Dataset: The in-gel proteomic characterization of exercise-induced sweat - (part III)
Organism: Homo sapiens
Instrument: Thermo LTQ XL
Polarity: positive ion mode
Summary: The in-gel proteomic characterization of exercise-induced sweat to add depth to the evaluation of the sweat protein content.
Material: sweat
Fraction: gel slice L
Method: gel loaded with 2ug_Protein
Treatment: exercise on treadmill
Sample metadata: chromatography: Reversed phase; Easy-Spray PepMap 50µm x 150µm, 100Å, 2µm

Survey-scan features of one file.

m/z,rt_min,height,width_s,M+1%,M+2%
1463.784,7.86,2.0e5,277,-,-
1372.758,7.86,1.7e5,277,26,29
1102.804,7.86,1.4e5,299,23,-
1642.710,7.86,1.3e5,277,-,-
1198.787,7.86,1.3e5,315,28,20
1276.776,7.86,1.2e5,269,22,28
1498.822,7.86,1.1e5,292,31,-
1599.758,7.86,1.1e5,143,43,-
1773.730,7.86,1.1e5,284,38,-
1768.776,7.86,1.0e5,284,-,-
1503.777,7.86,1.0e5,284,-,-
1412.754,7.86,9.0e4,261,23,-
1468.739,7.86,8.8e4,292,33,-
1654.783,8.25,9.4e4,277,-,-
1924.737,8.78,8.1e4,269,-,-
1871.708,8.78,8.0e4,246,-,-
1811.728,8.91,1.6e5,246,-,-
1816.681,8.91,1.1e5,269,-,-
1720.700,9.04,8.6e4,254,-,-
1237.786,9.04,8.4e4,261,-,-
1367.803,9.17,2.8e5,269,-,-
1332.764,9.17,1.7e5,277,-,-
1097.848,9.17,1.7e5,292,-,-
1680.708,9.31,2.3e5,246,-,-
1776.689,9.31,1.6e5,246,-,-
1044.819,9.31,1.2e5,254,-,-
1682.706,9.31,7.9e4,277,-,-
1508.735,9.44,8.2e4,284,-,-
1488.745,9.58,1.2e5,238,29,-
1758.698,9.58,1.2e5,230,-,-
1584.726,9.71,2.0e5,238,30,-
1907.711,9.71,1.6e5,261,40,-
1411.759,9.71,9.0e4,246,-,-
1541.774,9.83,1.5e5,261,-,-
1546.728,9.83,1.3e5,269,-,-
1990.652,9.83,8.2e4,246,-,-
1854.680,9.97,1.6e5,214,32,-
1427.782,9.97,1.2e5,261,-,-
966.829,10.10,3.7e5,277,-,-
1140.801,10.10,3.5e5,254,-,-
